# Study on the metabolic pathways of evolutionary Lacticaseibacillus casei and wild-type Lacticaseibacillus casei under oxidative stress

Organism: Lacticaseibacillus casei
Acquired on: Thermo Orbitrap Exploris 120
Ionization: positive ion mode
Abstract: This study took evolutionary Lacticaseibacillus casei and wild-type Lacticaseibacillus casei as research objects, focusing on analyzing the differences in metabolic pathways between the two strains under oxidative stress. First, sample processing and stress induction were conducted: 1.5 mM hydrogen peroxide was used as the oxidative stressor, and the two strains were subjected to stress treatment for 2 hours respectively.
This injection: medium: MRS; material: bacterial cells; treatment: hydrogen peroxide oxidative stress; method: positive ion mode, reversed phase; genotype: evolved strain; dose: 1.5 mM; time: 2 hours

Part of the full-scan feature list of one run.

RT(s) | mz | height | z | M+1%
164 | 318.1660 | 3.3e6 | 1 | 14
164 | 201.1233 | 6.0e6 | 1 | 9
164 | 203.1390 | 5.5e6 | 1 | 10
164 | 98.5120 | 9.7e6 | - | -
164 | 281.1495 | 4.5e6 | 1 | 18
164 | 513.7279 | 3.4e6 | 2 | 60
164 | 549.0026 | 2.2e6 | - | -
164 | 548.7518 | 1.9e6 | 1 | 18
164 | 187.1315 | 7.0e6 | 2 | 17
164 | 317.1821 | 2.3e6 | 1 | 15
165 | 394.6985 | 3.3e6 | 2 | 38
165 | 143.1179 | 8.0e6 | 1 | 8
165 | 880.3633 | 5.1e6 | 2 | 91
165 | 171.1128 | 3.8e6 | - | -
165 | 634.7791 | 3.7e6 | 2 | 70
165 | 445.5654 | 3.0e6 | 3 | 58
166 | 310.1398 | 3.3e6 | 1 | 18
166 | 288.1919 | 2.5e6 | 1 | 18
166 | 260.1605 | 6.8e6 | 1 | 12
166 | 251.1501 | 4.3e6 | 1 | 11
166 | 236.6476 | 1.9e6 | 2 | 30
166 | 233.1496 | 7.4e6 | 1 | 12
166 | 274.1762 | 2.2e6 | 1 | 14
166 | 480.7227 | 2.0e6 | 2 | 43
167 | 219.1288 | 8.0e6 | 2 | 25
167 | 304.1867 | 3.4e6 | 1 | 12
167 | 697.3140 | 3.1e6 | - | -
167 | 471.2564 | 3.0e6 | 1 | 20
167 | 424.1472 | 6.6e6 | 2 | 39
167 | 751.3743 | 6.3e6 | 1 | 40
167 | 237.1234 | 3.8e6 | 1 | 12
167 | 399.2170 | 2.2e6 | 2 | 47
168 | 534.2600 | 9.5e6 | 2 | 58
168 | 441.7250 | 3.7e6 | 2 | 42
168 | 517.7725 | 4.0e6 | 2 | 56
168 | 263.1733 | 3.3e6 | 2 | 40
168 | 416.2141 | 3.3e6 | 1 | 20
168 | 415.2116 | 1.9e6 | - | -
168 | 372.2061 | 7.9e6 | 2 | 38
168 | 326.6380 | 3.0e6 | 2 | 29
168 | 531.5855 | 2.2e6 | 3 | 79
168 | 262.1523 | 1.1e7 | 3 | 33
168 | 360.1963 | 7.8e6 | 1 | 16
168 | 392.7250 | 7.1e6 | 2 | 39
168 | 256.1487 | 5.4e6 | 3 | 41
168 | 505.2364 | 3.1e6 | 2 | 44
168 | 467.9040 | 2.8e6 | 3 | 56
168 | 219.1341 | 2.1e6 | - | -
169 | 223.1077 | 1.4e7 | 1 | 14
169 | 347.1927 | 7.5e6 | 1 | 18
169 | 634.2867 | 2.2e6 | - | -
169 | 469.2216 | 2.0e6 | 2 | 41
169 | 779.4166 | 3.1e6 | 1 | 39
169 | 888.3605 | 2.5e6 | 2 | 96
169 | 555.2647 | 2.0e6 | 3 | 83
169 | 348.6693 | 1.3e7 | 2 | 31
169 | 440.2139 | 1.1e7 | 2 | 42
169 | 512.2466 | 1.0e7 | 2 | 57
169 | 281.1496 | 7.1e6 | 1 | 17
169 | 576.7864 | 6.8e6 | 2 | 67
169 | 189.0870 | 5.3e6 | - | -
169 | 471.2386 | 2.4e6 | 2 | 35
169 | 634.7786 | 2.1e6 | - | -
169 | 208.6470 | 1.9e6 | - | -
170 | 696.3319 | 7.5e6 | 1 | 26
170 | 347.6797 | 4.1e6 | 2 | 46
170 | 437.2026 | 3.8e6 | 1 | 20
170 | 237.6190 | 2.1e6 | - | -
170 | 488.1767 | 4.5e6 | 2 | 37
170 | 400.7169 | 2.4e6 | - | -
170 | 574.2719 | 2.3e6 | 3 | 96
170 | 447.2327 | 2.2e6 | 2 | 40
170 | 604.2953 | 2.0e6 | 1 | 27
170 | 246.1449 | 8.8e6 | 1 | 11
170 | 620.2775 | 5.4e6 | 1 | 33
170 | 513.7275 | 3.8e6 | 1 | 14
170 | 524.7627 | 3.4e6 | - | -
170 | 439.7276 | 3.0e6 | - | -
170 | 180.1363 | 2.6e6 | 2 | 24
170 | 592.2706 | 2.3e6 | 2 | 74
170 | 509.2333 | 6.7e6 | 2 | 47
170 | 701.3591 | 4.4e6 | 1 | 29
170 | 266.1298 | 3.2e6 | 2 | 26
170 | 355.1614 | 3.1e6 | 1 | 18
171 | 419.2144 | 8.4e6 | 2 | 45
171 | 490.7249 | 5.1e6 | 2 | 48
171 | 699.3312 | 2.4e6 | 1 | 47
171 | 400.2195 | 8.4e6 | 1 | 20
171 | 381.7111 | 4.9e6 | 2 | 33
171 | 501.2671 | 1.4e7 | 1 | 25
171 | 669.3212 | 8.6e6 | 1 | 36
171 | 399.1933 | 5.5e6 | 2 | 38
171 | 526.2423 | 4.3e6 | 2 | 57
171 | 470.2125 | 3.8e6 | 1 | 37
171 | 387.2243 | 2.7e6 | - | -
171 | 786.3640 | 2.5e6 | 1 | 43
171 | 552.2061 | 2.2e6 | 2 | 50
171 | 335.1633 | 2.1e6 | 2 | 49
171 | 682.8295 | 2.0e6 | 1 | 34
171 | 441.7015 | 6.6e6 | 2 | 42
